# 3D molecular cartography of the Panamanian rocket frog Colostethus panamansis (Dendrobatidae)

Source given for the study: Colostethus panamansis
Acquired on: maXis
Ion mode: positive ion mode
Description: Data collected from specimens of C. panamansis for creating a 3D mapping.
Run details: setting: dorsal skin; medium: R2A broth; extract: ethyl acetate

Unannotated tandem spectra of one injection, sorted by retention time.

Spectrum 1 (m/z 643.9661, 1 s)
mz, Intensity
276.0202, 35
355.8344, 36
410.7875, 31
454.8849, 31
466.7597, 34
480.9938, 33
502.7733, 33
517.9936, 44
583.7700, 38
602.0196, 100

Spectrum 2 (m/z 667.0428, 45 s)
mz, Intensity
540.0103, 10
622.0317, 100
623.0271, 14

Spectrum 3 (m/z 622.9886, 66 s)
mz, Intensity
289.9432, 5
331.9531, 12
351.9592, 9
373.9650, 5
393.9712, 20
413.9767, 15
415.9724, 14
455.9861, 18
457.9857, 7
475.9918, 24
477.9884, 41
540.0068, 100
541.0076, 13
558.0175, 31

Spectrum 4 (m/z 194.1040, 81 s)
mz, Intensity
107.0492, 68
108.0518, 8
117.0571, 4
135.0436, 100
136.0438, 8

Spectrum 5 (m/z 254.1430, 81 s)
mz, Intensity
98.0603, 8
125.0706, 11
167.1165, 25
168.1198, 6
169.1317, 6
194.1289, 12
195.1122, 100
196.1129, 12
197.1272, 12

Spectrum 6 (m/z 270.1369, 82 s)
mz, Intensity
120.0799, 8
136.0591, 6
141.0650, 7
165.1007, 15
169.0604, 5
183.1140, 14
210.1221, 19
211.1073, 100
212.1108, 10
236.1016, 5

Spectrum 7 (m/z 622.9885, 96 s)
mz, Intensity
289.9418, 6
329.9564, 5
331.9527, 14
351.9601, 9
393.9708, 22
413.9735, 13
415.9721, 14
455.9856, 17
457.9846, 6
475.9927, 25
477.9904, 38
540.0059, 100
541.0078, 12
558.0164, 31

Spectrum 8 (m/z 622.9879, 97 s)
mz, Intensity
289.9425, 7
329.9577, 5
331.9547, 13
351.9598, 10
393.9698, 21
413.9778, 13
415.9706, 13
455.9857, 19
457.9842, 5
475.9927, 21
477.9879, 38
540.0068, 100
541.0070, 13
558.0164, 34

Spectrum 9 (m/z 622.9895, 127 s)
mz, Intensity
289.9444, 7
331.9539, 13
351.9591, 8
353.9542, 6
393.9698, 25
413.9761, 14
415.9716, 15
455.9871, 17
475.9940, 23
477.9887, 41
478.9898, 6
540.0059, 100
541.0070, 13
558.0159, 33

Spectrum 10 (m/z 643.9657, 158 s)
mz, Intensity
211.0228, 54
268.9364, 38
309.9500, 33
357.8405, 45
396.0697, 38
398.7530, 37
399.7697, 32
468.7452, 38
602.0295, 100

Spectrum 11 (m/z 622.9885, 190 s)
mz, Intensity
289.9417, 6
290.9278, 5
331.9536, 10
351.9612, 8
393.9695, 21
413.9767, 12
415.9738, 12
455.9849, 18
457.9809, 6
475.9919, 21
477.9895, 38
540.0060, 100
541.0085, 12
558.0154, 33

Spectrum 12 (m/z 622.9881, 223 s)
mz, Intensity
287.9467, 5
289.9419, 8
331.9536, 12
351.9604, 8
393.9698, 19
413.9759, 15
415.9730, 14
455.9881, 18
457.9855, 6
475.9944, 21
477.9878, 36
540.0070, 100
541.0090, 12
558.0165, 34

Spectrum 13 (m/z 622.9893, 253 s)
mz, Intensity
331.9523, 11
351.9604, 9
353.9544, 5
393.9698, 20
413.9779, 15
415.9734, 13
455.9870, 21
457.9807, 6
475.9943, 21
477.9883, 38
540.0054, 100
541.0099, 12
558.0164, 28
559.0200, 5

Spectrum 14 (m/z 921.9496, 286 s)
mz, Intensity
317.9289, 84
369.8285, 88
453.9461, 80
527.7466, 100
534.7481, 79
652.8822, 82
678.0104, 94
757.6664, 81

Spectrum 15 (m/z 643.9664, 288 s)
mz, Intensity
110.0210, 69
344.8740, 41
524.7479, 43
540.8301, 54
547.7964, 49
602.0172, 100
604.0159, 64

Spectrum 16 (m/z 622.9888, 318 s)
mz, Intensity
290.9264, 6
331.9527, 11
351.9588, 8
393.9695, 23
413.9771, 15
415.9714, 15
455.9854, 20
475.9920, 24
477.9890, 40
478.9881, 6
540.0054, 100
541.0067, 11
558.0167, 36
559.0194, 7

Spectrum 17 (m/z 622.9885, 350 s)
mz, Intensity
289.9449, 6
331.9540, 12
351.9580, 6
393.9693, 18
395.9640, 5
413.9785, 9
415.9685, 13
455.9875, 18
457.9834, 5
475.9938, 20
477.9896, 34
540.0058, 100
541.0107, 10
558.0157, 31

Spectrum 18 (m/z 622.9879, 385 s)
mz, Intensity
289.9433, 6
331.9539, 10
351.9605, 8
393.9688, 24
413.9761, 15
415.9713, 14
455.9858, 18
457.9839, 8
475.9920, 22
477.9882, 34
478.9895, 6
540.0062, 100
541.0095, 14
558.0186, 33

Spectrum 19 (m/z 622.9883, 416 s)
mz, Intensity
331.9514, 11
351.9606, 6
391.9751, 4
393.9681, 19
413.9748, 10
415.9739, 12
455.9878, 16
457.9833, 5
475.9943, 16
477.9875, 36
478.9888, 6
540.0060, 100
541.0078, 10
558.0168, 29

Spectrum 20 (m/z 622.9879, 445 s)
mz, Intensity
289.9440, 8
331.9533, 13
351.9599, 10
353.9546, 6
393.9698, 20
413.9756, 15
415.9713, 13
455.9861, 20
457.9817, 6
475.9934, 24
477.9884, 40
540.0055, 100
541.0079, 12
558.0160, 35

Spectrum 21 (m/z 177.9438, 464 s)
mz, Intensity
98.9621, 6
114.9573, 9
117.9366, 13
119.0487, 100
120.0541, 26
121.0513, 6
125.9599, 5
128.9491, 6
132.9517, 5
135.9469, 10
136.0489, 5
149.9815, 7
153.9532, 9

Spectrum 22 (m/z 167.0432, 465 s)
mz, Intensity
109.0290, 26
115.0018, 15
133.0136, 72
151.0218, 100
152.0244, 30
152.9477, 18
152.9963, 16
153.0193, 15
154.0699, 16

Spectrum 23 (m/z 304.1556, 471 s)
mz, Intensity
98.0630, 6
99.0678, 6
120.0787, 13
172.1113, 5
174.1278, 5
175.0832, 15
187.1421, 5
200.1059, 16
217.1321, 39
218.1314, 11
245.1270, 100
246.1298, 12
287.1517, 20

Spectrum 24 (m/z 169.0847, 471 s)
mz, Intensity
95.0873, 21
96.0786, 96
98.0572, 19
98.0820, 22
104.9886, 38
120.9803, 21
133.0113, 29
134.0159, 30
151.0225, 100
152.0191, 24
153.0200, 41
157.0083, 28
167.0528, 46
167.0798, 20

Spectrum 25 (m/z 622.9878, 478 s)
mz, Intensity
287.9473, 6
331.9531, 13
351.9614, 10
393.9704, 22
413.9755, 15
415.9716, 14
455.9860, 24
457.9843, 8
475.9929, 26
477.9885, 43
478.9908, 6
540.0057, 100
541.0081, 16
558.0163, 37

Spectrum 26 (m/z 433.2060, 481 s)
mz, Intensity
109.0747, 8
112.0756, 9
136.1089, 8
137.0681, 7
222.1481, 25
223.1513, 23
249.1586, 25
250.1623, 7
260.0961, 9
294.2155, 7
387.1944, 100
388.1814, 90
388.2741, 8
389.1827, 16

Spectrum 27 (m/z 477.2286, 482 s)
mz, Intensity
126.0536, 8
266.1789, 9
287.1003, 9
288.0924, 7
294.1702, 40
295.1690, 7
311.2375, 10
312.1885, 7
386.1939, 15
414.1878, 8
418.1890, 12
432.2042, 100
433.2077, 32
434.2105, 16

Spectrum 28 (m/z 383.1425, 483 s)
mz, Intensity
230.1039, 24
231.1207, 7
235.1197, 25
236.1227, 6
243.1194, 7
258.1244, 100
259.1252, 26
263.1017, 6
271.1205, 9
286.1219, 7
310.1579, 28
311.1570, 11
314.1125, 31
365.1707, 9

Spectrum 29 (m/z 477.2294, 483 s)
mz, Intensity
112.0504, 5
165.0132, 5
209.1224, 9
276.1583, 8
294.1680, 45
295.1718, 6
312.1728, 6
386.2017, 7
414.1927, 11
430.1834, 7
432.2040, 100
432.2681, 6
433.2072, 33
434.2131, 11

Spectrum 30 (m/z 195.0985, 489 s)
mz, Intensity
98.0607, 100
98.0826, 14
99.0650, 8
107.0482, 9
128.0524, 8
130.9811, 9
135.0478, 18
136.0468, 14
146.0267, 9
146.0620, 11
150.0449, 10
150.0627, 9
168.0774, 9
168.1488, 9

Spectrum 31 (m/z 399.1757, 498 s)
mz, Intensity
111.0425, 17
140.0664, 23
217.0928, 21
230.1035, 31
231.1144, 25
258.1221, 100
259.1213, 45
263.0406, 15
283.1278, 13
314.1120, 54
315.1119, 13
326.1868, 68
335.0573, 13
371.2062, 29

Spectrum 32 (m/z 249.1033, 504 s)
mz, Intensity
113.0578, 28
119.0285, 27
120.0766, 28
134.0612, 86
141.0188, 34
146.0606, 49
157.0787, 35
173.0719, 100
174.1065, 32
183.1099, 27
201.9395, 26
209.0047, 30
212.9505, 62
213.8834, 31

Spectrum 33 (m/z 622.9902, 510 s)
mz, Intensity
269.9355, 7
289.9414, 10
331.9511, 16
351.9571, 15
393.9681, 28
413.9759, 16
415.9713, 17
455.9863, 23
457.9854, 9
475.9916, 30
477.9858, 42
540.0043, 100
541.0117, 12
558.0150, 33

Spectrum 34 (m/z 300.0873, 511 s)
mz, Intensity
103.0526, 8
107.0514, 5
109.0591, 6
131.0535, 11
135.0282, 7
140.0598, 8
149.0578, 5
152.0577, 100
153.0381, 10
182.0755, 5
188.0516, 5
194.9553, 5
227.1835, 6
255.0363, 6

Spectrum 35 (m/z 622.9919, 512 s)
mz, Intensity
269.9355, 9
289.9441, 9
331.9527, 15
351.9604, 12
393.9707, 35
413.9753, 16
415.9698, 16
455.9877, 21
457.9797, 10
475.9937, 27
477.9901, 36
540.0052, 100
541.0095, 13
558.0146, 38

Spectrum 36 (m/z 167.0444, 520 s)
mz, Intensity
116.9982, 15
133.0147, 46
135.0072, 13
139.1215, 14
149.0441, 12
150.9685, 16
151.0238, 100
153.0258, 17

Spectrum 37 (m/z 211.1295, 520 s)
mz, Intensity
114.0917, 13
138.1273, 28
139.1299, 8
153.0676, 10
154.0726, 100
155.0793, 10
155.1535, 10
166.1242, 8
183.1474, 19
193.1337, 4

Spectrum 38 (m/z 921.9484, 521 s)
mz, Intensity
138.0439, 47
234.1450, 47
306.0888, 49
330.0779, 57
398.1507, 47
540.0361, 47
611.2361, 73
624.1054, 53
661.8624, 62
719.4168, 51
790.0894, 50
802.5057, 46
849.7015, 45
921.9416, 100

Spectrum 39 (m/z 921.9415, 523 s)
mz, Intensity
138.0648, 32
209.1253, 37
271.1528, 29
299.1172, 46
428.2215, 40
429.2553, 36
540.0381, 37
622.0388, 100
631.1527, 31
643.9979, 59
653.5189, 34
697.8258, 29
709.2939, 36
810.9793, 34

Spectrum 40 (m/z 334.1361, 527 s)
mz, Intensity
149.0557, 7
157.0757, 5
167.0558, 5
175.0866, 12
226.1151, 4
260.1228, 5
270.0918, 5
274.1309, 100
274.2195, 5
275.1342, 16
302.1271, 40
303.1234, 6
314.2243, 4
332.1393, 4

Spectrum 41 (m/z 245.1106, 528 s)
mz, Intensity
103.0541, 6
120.0799, 41
121.0840, 5
148.0733, 4
153.0637, 11
154.0725, 100
155.0752, 10
172.1107, 21
217.1331, 14

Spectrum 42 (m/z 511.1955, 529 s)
mz, Intensity
129.1251, 8
211.1426, 7
224.9404, 7
242.9838, 7
245.1392, 7
265.0991, 10
267.1091, 100
268.1096, 18
319.0956, 11
321.0851, 9
337.0538, 7
339.1027, 9
381.7720, 7
418.1379, 7

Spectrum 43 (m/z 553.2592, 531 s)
mz, Intensity
133.0574, 13
165.9382, 7
213.0821, 22
230.1129, 100
231.1087, 10
244.1525, 8
245.1329, 9
261.9755, 8
321.1401, 9
322.1600, 8
328.9067, 8
350.1252, 7
351.1241, 11
505.1523, 8

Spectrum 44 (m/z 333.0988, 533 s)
mz, Intensity
138.9933, 9
149.0567, 17
204.9428, 11
211.1419, 11
220.0142, 12
267.1078, 11
268.1133, 10
285.1097, 22
303.1217, 97
313.1082, 49
314.1124, 18
321.1317, 12
331.1171, 100
331.1578, 10

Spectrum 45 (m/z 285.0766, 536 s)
mz, Intensity
103.0539, 100
105.0692, 5
107.0478, 7
121.0626, 9
131.0485, 12
137.0446, 94
138.0478, 9
149.0613, 6
258.9741, 6

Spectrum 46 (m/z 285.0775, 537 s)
mz, Intensity
103.0543, 34
104.0581, 7
107.0478, 8
131.0474, 22
137.0455, 100
138.0520, 7

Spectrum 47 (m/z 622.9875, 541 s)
mz, Intensity
125.9917, 6
289.9402, 7
331.9546, 13
351.9557, 11
393.9702, 23
413.9745, 15
415.9727, 15
455.9863, 22
457.9810, 7
475.9926, 23
477.9868, 38
540.0043, 100
541.0054, 12
558.0139, 32

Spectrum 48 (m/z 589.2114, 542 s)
mz, Intensity
191.1328, 10
220.9821, 8
234.0510, 14
268.0505, 8
298.9275, 8
303.0656, 11
306.1187, 100
307.1204, 30
319.1068, 11
340.0775, 11
358.1002, 12
385.1077, 8
394.0519, 9
558.0162, 15

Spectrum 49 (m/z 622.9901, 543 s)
mz, Intensity
274.9317, 5
331.9533, 11
351.9585, 9
393.9695, 24
413.9771, 16
415.9697, 14
455.9881, 19
457.9866, 6
475.9953, 23
477.9884, 39
478.9906, 7
540.0047, 100
541.0092, 11
558.0145, 36

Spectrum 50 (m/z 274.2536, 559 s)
mz, Intensity
102.0902, 27
103.0967, 4
106.0865, 33
107.0878, 7
133.0697, 4
137.0945, 5
142.1201, 6
212.2396, 15
227.9081, 5
230.0933, 5
230.2486, 18
256.2639, 100
257.2653, 35

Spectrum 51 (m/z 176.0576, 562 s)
mz, Intensity
103.0535, 25
128.0497, 4
130.0650, 100
131.0662, 15

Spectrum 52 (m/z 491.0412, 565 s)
mz, Intensity
96.9957, 8
162.0431, 9
169.1026, 8
181.0246, 25
184.9859, 10
190.0388, 8
210.9872, 8
253.9875, 8
333.2283, 8
356.1175, 8
444.3495, 100
445.3474, 47
446.3539, 21
489.4017, 31

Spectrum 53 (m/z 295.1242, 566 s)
mz, Intensity
103.0551, 13
113.0379, 15
120.0801, 100
120.1152, 15
121.0845, 22
130.0667, 23
131.0732, 15
165.0693, 17
169.0175, 15
220.0729, 39
221.0795, 10
222.1260, 50
223.1340, 14
267.1485, 10

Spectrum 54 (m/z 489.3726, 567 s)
mz, Intensity
159.0925, 6
172.0260, 6
234.1575, 6
238.9789, 6
268.9973, 7
282.0955, 7
304.9614, 6
343.1731, 6
426.3492, 12
444.3475, 100
445.3530, 34
446.3444, 16
447.3563, 8
461.7818, 6

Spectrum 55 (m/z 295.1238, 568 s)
mz, Intensity
99.9525, 6
113.0336, 30
120.0800, 100
121.0855, 7
130.0646, 21
135.1134, 6
143.0878, 7
205.1008, 13
221.0831, 8
222.1217, 18
232.0735, 8
232.9368, 7
237.1389, 9
267.1470, 9

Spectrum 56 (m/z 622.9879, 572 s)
mz, Intensity
269.9363, 6
331.9531, 11
351.9598, 9
393.9695, 23
395.9641, 6
413.9760, 18
415.9718, 13
455.9866, 18
457.9799, 6
475.9921, 20
477.9876, 40
540.0052, 100
541.0076, 11
558.0159, 33

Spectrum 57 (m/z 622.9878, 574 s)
mz, Intensity
289.9388, 5
331.9538, 15
351.9593, 8
393.9706, 20
395.9684, 4
413.9773, 13
415.9716, 13
455.9883, 15
457.9839, 7
475.9922, 22
477.9870, 43
540.0046, 100
541.0070, 9
558.0154, 31

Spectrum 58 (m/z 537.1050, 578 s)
mz, Intensity
177.0223, 52
195.0314, 71
196.0376, 12
205.0139, 26
213.0419, 17
214.0189, 10
223.0269, 33
232.0305, 9
241.0379, 100
242.0405, 8
325.0719, 21
353.0696, 39
371.0805, 59
389.0927, 10

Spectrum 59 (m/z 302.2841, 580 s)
mz, Intensity
102.0939, 11
106.0844, 33
113.0581, 10
126.0866, 12
161.0085, 11
169.1078, 10
172.0572, 10
196.1269, 14
221.0699, 10
240.2661, 11
258.2756, 18
261.1566, 11
284.2950, 100
285.2941, 11

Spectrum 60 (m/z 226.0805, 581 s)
mz, Intensity
117.0568, 28
130.0641, 11
135.0796, 9
143.0605, 30
154.0629, 12
156.0757, 41
167.0661, 8
181.0757, 100
182.0780, 11
183.0757, 14
198.1023, 72
207.0764, 18
208.0849, 100
209.0900, 11
